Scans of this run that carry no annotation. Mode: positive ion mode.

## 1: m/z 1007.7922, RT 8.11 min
411.9557,2  413.2641,77  577.5071,3  617.5084,100  947.6511,2
990.7136,2  1007.7865,73

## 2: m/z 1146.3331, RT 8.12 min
281.0496,4  285.0180,2  297.0854,1  341.0167,1  355.0685,15
371.0915,4  371.1106,4  429.0901,14  445.1110,2  445.1278,4
477.4246,1  503.1183,1  503.1372,1  507.5071,6  533.4500,1
578.5004,3  579.5328,3  593.1533,2  603.5639,1  613.5510,2
613.5634,3  639.5940,2  652.6237,1  835.1666,4  835.6698,15
1111.2874,8  1111.3127,2  1146.3263,100

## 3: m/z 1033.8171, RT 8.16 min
413.2643,31  642.5800,2  643.5261,100  1033.8060,30

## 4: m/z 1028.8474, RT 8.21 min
113.1321,3  149.0271,10  167.0320,3  184.0702,10  337.2654,4
339.2785,6  339.2951,8  391.2805,66  603.5149,24  603.5435,100
606.5038,3  621.5595,3  632.6485,11  638.5683,83  970.7398,7
1028.8582,35

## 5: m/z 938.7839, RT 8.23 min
149.0232,18  149.0590,3  167.0342,4  167.0682,5  261.1485,3
279.1597,8  391.2839,100  408.3046,5  419.3518,26  475.4141,35
531.4724,7  548.5038,56  579.5357,4  938.7769,25

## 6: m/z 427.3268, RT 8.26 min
185.1175,3  240.0278,11  264.2774,7  418.3214,20  427.3273,100

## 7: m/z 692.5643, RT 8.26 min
59.0620,2  184.0734,2  264.2677,1  286.2044,3  418.3175,4
418.3338,6  427.3286,20  577.5164,1  631.4570,4  692.5587,100

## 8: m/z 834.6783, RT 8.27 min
184.0732,2  361.2684,1  392.3887,1  474.3691,1  518.8582,1
614.6232,4  632.6336,8  693.6165,2  743.1284,1  794.5724,1
805.1364,6  805.6285,1  815.6936,1  831.9936,1  834.6718,100

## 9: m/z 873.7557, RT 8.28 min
184.0734,15  815.6974,100  873.7496,16

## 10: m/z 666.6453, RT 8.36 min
59.0618,4  264.2622,2  282.2817,2  300.2903,3  337.2684,2
337.2819,3  364.2974,3  367.3045,1  369.3379,7  369.3658,4
590.5698,3  607.5724,7  630.6165,6  631.5677,63  631.6257,1
648.6239,35  649.5490,6  649.5814,5  666.6431,100

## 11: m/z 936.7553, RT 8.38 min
149.0245,3  184.0739,6  391.2858,24  529.4617,15  546.4927,4
878.6985,100  936.7545,29

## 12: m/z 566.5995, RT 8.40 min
59.0638,22  59.0757,3  85.1001,2  88.1151,3  104.1124,2
162.9610,3  297.2843,4  476.3125,29  531.5412,5  548.5782,3
549.5208,5  549.5590,57  549.5836,8  566.5989,100

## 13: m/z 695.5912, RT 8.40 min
59.0632,2  580.5394,100  654.3224,15

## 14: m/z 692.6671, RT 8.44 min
59.0631,4  59.0683,1  262.2534,3  342.9541,1  347.2868,3
369.3316,3  369.3538,8  657.5599,6  657.5894,11  674.6507,3
692.6654,100

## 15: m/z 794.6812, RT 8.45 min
184.0730,4  264.2703,12  282.2795,1  368.3899,1  495.4105,1
503.4031,2  577.5187,1  602.6207,1  605.5480,1  614.6249,6
616.6442,2  632.6301,2  735.5654,1  777.5290,1  792.1655,2
794.6855,100

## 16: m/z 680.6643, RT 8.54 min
59.0635,14  263.2386,1  264.2727,1  369.3512,2  381.2972,7
383.3119,20  407.3166,16  435.3583,4  439.2024,3  439.2250,1
463.3762,3  495.2652,11  519.4367,5  547.4683,3  551.3284,14
575.5056,20  603.5308,4  604.6035,5  607.3856,18  622.6107,1
662.6498,1  663.4545,50  670.6072,2  680.6655,100

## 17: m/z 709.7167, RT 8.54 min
88.1139,26  236.2367,1  236.2501,1  282.2842,1  323.2293,1
586.6178,2  604.6049,25  622.6196,10  674.6495,2  692.5797,1
692.6317,1  709.7154,100

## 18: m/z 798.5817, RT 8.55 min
149.0225,19  167.0336,7  184.0746,3  261.1464,2  279.1563,6
279.1716,3  391.2861,100

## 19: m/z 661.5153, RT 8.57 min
429.3745,4  430.3606,4  430.3782,2  446.3643,4  661.5106,100

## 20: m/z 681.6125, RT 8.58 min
59.0620,11  369.3535,6  370.3603,3  382.3067,6  383.1378,4
383.3059,3  383.3282,7  384.3183,17  407.3043,5  407.3241,14
408.3188,17  439.1951,4  464.3769,5  495.2583,10  496.2653,10
551.3248,5  552.3352,20  552.3592,9  576.4987,40  604.5951,6
607.4007,8  608.3954,34  618.6352,3  646.5419,3  646.5978,11
664.4570,100  664.5674,3  669.3011,3

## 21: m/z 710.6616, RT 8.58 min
88.1133,100  89.1153,14  320.2629,4  330.9474,8  369.3560,30
605.6007,42  605.6270,22  669.2354,6  675.6061,17  710.6567,24

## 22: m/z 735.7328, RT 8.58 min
88.1132,19  184.0735,1  250.2599,1  262.2559,3  264.2651,1
339.2905,1  393.2695,1  612.6097,2  630.6205,17  648.6269,7
718.5594,1  733.4016,1  735.7288,100

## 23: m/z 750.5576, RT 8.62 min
88.1138,12  102.1287,4  102.1383,1  103.1316,2  163.0757,1
310.3084,3  436.3428,1  439.3794,2  630.6021,2  630.6323,4
631.6136,1  633.6246,2  639.5376,1  645.6277,10  648.6057,1
648.6266,1  690.6035,1  750.5613,100

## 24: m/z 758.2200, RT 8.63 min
147.0645,1  149.0455,1  184.0729,2  207.0315,1  221.0848,4
225.0436,1  266.9990,1  281.0512,16  295.1015,1  299.0618,4
326.9652,1  341.0172,8  355.0700,6  359.0260,1  400.9902,1
415.0364,6  429.0887,10  503.1061,15  741.1929,1  755.7758,1
758.2214,100

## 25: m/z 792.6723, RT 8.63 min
88.1132,8  184.0734,3  185.1500,3  491.3596,16  491.3842,11
493.3805,19  493.4152,3  495.3845,5  495.4093,6  519.3993,5
519.4401,2  577.5202,1  603.5265,15  641.5612,1  651.5306,4
671.6178,3  732.5341,7  733.4970,9  733.5429,3  775.6598,8
792.6646,100

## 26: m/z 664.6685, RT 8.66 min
59.0639,10  102.1301,4  264.2562,6  278.2852,24  279.2819,16
280.2892,16  369.3402,4  369.3619,4  496.2776,3  551.3392,7
552.3361,14  606.6068,12  608.3821,8  616.6321,3  628.6454,18
629.5470,11  646.5381,6  646.5740,6  646.6417,100  647.5261,5
647.5487,13  647.6699,11

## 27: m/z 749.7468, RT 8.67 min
88.1133,17  102.1286,19  103.9650,1  278.2780,7  323.2115,4
626.6116,3  632.6326,13  644.6320,22  644.6638,3  650.6366,16
662.6403,14  731.5604,3  732.5971,1  732.6544,1  749.7472,100

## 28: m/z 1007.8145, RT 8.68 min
184.0704,4  282.2802,100  307.2869,5  307.3081,6  310.3101,38
583.5020,22  583.5359,5  611.5379,42  611.5746,4  722.5050,10
722.5335,4  750.5205,4  750.5514,8  906.7194,27  906.7574,14
910.6934,7  963.7036,7  972.7548,2  990.7625,42  990.8011,87
990.8541,4  1007.8045,31

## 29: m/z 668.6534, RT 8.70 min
264.2643,2  282.2787,5  300.2871,4  318.3032,1  339.2924,2
368.3897,3  383.3189,1  632.6331,6  633.5802,12  650.6400,46
658.6031,1  658.6197,1  668.6544,100

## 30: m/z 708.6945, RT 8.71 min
59.0619,5  88.1139,5  386.3520,10  549.4724,10  667.2361,37
667.3177,19  667.3570,7  673.6041,4  673.6974,5  691.4592,5
691.4908,4  691.5817,2  708.6989,100

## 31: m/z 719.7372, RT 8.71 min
59.0649,24  88.1141,27  184.0704,33  239.1153,21  333.2134,31
369.3585,7  370.3546,69  607.4826,17  632.6343,17  660.6230,18
702.5753,100  702.6379,9  719.7311,96  719.7476,28

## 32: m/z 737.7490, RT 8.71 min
59.0635,13  88.1156,6  102.1290,34  264.2697,4  439.3829,2
457.3719,1  579.5347,10  618.6271,4  620.6085,10  636.6378,3
637.6400,3  638.6308,3  677.5256,1  720.5417,6  720.5850,4
737.7455,100

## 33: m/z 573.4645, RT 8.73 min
59.0624,12  59.0742,5  573.4650,100

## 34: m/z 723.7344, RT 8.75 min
88.1131,27  147.1165,1  216.1831,1  250.2497,1  257.2343,1
264.2679,3  274.2632,1  320.2308,1  338.2392,1  355.1900,1
369.3498,16  370.3547,22  370.3864,1  588.5955,1  600.6043,2
600.6202,1  608.5627,1  618.6167,16  624.6103,1  634.5668,1
636.6230,9  663.4659,1  670.5684,2  688.5686,3  706.5065,1
706.5898,1  721.3908,1  723.7263,100

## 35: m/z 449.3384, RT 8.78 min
59.0632,84  368.3388,4  449.3379,100

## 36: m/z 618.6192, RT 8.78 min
88.1122,2  228.2664,2  236.2372,3  238.2547,1  250.2527,16
252.2690,5  264.2679,35  268.2621,2  268.9207,1  282.2817,8
588.5822,1  588.6198,1  600.6091,12  601.5877,1  618.6141,100

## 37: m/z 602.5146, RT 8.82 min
88.1139,100  88.1239,14  195.1261,7

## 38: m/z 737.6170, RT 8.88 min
59.0628,6  88.1132,48  264.2667,5  579.5305,1  632.6349,34
638.6471,2  650.6452,13  702.5736,3  720.5262,3  735.3768,4
737.6173,100

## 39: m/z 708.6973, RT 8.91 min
59.0631,11  264.2639,1  409.3302,5  411.3461,11  435.3463,4
437.3601,3  463.3741,4  465.3930,1  491.4097,7  493.4221,1
519.4446,6  521.4456,2  547.4676,3  575.5025,5  603.5314,1
632.6334,4  650.6393,1  667.2324,1  690.6884,1  706.4237,1
708.6968,100

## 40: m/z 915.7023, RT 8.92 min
184.0739,1  261.2137,1  261.2242,1  266.1716,1  401.1902,1
597.5081,1  598.5038,4  599.4974,2  600.5140,1  601.5228,2
672.6382,1  813.3965,1  857.6995,1  880.6871,3  880.7365,17
898.7486,1  912.7934,1  915.6968,100

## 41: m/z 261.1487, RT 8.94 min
98.9756,100  98.9902,17  101.0101,8  116.9876,13  121.1014,9
140.0006,55  141.0374,9  158.9963,10  159.0577,20  160.0052,30
178.0076,16  201.0220,11  201.0631,33

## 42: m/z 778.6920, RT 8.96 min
88.1131,16  129.1005,8  209.0100,4  221.0445,6  237.0397,7
371.3057,3  425.3333,4  461.3033,6  467.4048,5  473.3328,15
473.3533,5  481.3815,6  491.3362,12  519.4451,7  521.4603,5
547.4777,15  549.4736,10  575.5057,70  577.5237,8  672.6084,6
672.6285,15  725.5523,7  725.5989,11  731.5774,5  743.6210,100
743.7133,3  761.6356,30  761.6875,5

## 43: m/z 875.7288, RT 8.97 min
59.0639,2  184.0722,2  575.5049,2  599.5042,2  673.6292,1
771.5645,1  771.5967,9  787.5910,2  788.5995,15  817.7191,1
826.4599,2  840.7283,14  875.7224,100

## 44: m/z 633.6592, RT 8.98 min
252.2686,9  253.2745,6  264.2698,100  265.2726,78  282.2827,14
283.2861,17  603.6309,16  615.6248,29  631.6030,7

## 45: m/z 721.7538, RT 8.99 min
59.0645,6  88.1125,22  184.0659,1  184.0746,5  205.0844,3
268.3014,1  313.1464,7  315.9549,3  370.3590,7  423.3423,2
451.2143,4  580.5300,8  580.5640,4  616.6274,8  634.6526,15
634.6722,2  653.6675,1  686.6337,4  709.5488,3  721.7573,100

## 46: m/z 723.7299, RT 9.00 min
59.0661,4  74.0961,2  74.1048,1  88.1107,6  89.1185,1
147.1160,2  264.2687,12  320.2329,1  333.1789,5  338.2513,3
369.3523,17  370.3562,18  547.4562,1  579.3539,4  603.5357,3
606.5960,4  614.6261,3  632.6250,29  632.6495,9  636.6700,5
650.6385,29  650.6912,2  663.4445,14  663.4651,2  663.4775,6
706.4971,25  706.6448,2  723.7343,100

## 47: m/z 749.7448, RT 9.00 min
59.0633,6  88.1133,3  184.0704,3  264.2648,20  264.2843,3
342.0908,2  370.3440,3  432.3538,7  433.3654,21  450.3483,6
451.3762,8  602.6172,4  614.6216,11  614.6418,2  632.6324,100
647.4595,6  650.6415,54  689.6121,4  709.3848,31  709.4202,3
732.7255,4  749.7426,44

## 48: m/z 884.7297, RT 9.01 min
184.0766,4  277.2176,1  521.4323,1  523.4736,5  549.4746,1
563.4717,1  573.4752,3  573.5002,3  575.5035,9  585.4600,6
587.4693,9  589.4690,4  597.4788,2  599.5013,5  601.5052,4
601.5194,3  601.5303,2  603.5340,3  611.4680,7  613.4893,5
639.5150,2  783.6238,3  824.4897,1  849.6407,2  849.6948,8
867.7009,30  881.8975,1  884.7297,100

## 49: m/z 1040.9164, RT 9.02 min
184.0767,6  264.2625,6  614.6263,11  632.6320,100  650.6462,51
936.6180,5  987.7413,3  1040.9275,5

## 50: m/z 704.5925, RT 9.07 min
161.1313,2  184.0758,4  185.0788,2  203.1848,3  243.2097,3
301.2177,7  367.3358,4  369.3494,100  634.6312,3  669.5599,26
704.5829,31

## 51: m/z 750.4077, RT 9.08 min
88.1129,7  709.3791,100  750.4052,17

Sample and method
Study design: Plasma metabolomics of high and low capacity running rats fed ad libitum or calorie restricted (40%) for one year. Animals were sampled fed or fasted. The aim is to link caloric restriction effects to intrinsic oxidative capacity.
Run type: pooled QC
Method: reversed phase LC-QTOF
Title: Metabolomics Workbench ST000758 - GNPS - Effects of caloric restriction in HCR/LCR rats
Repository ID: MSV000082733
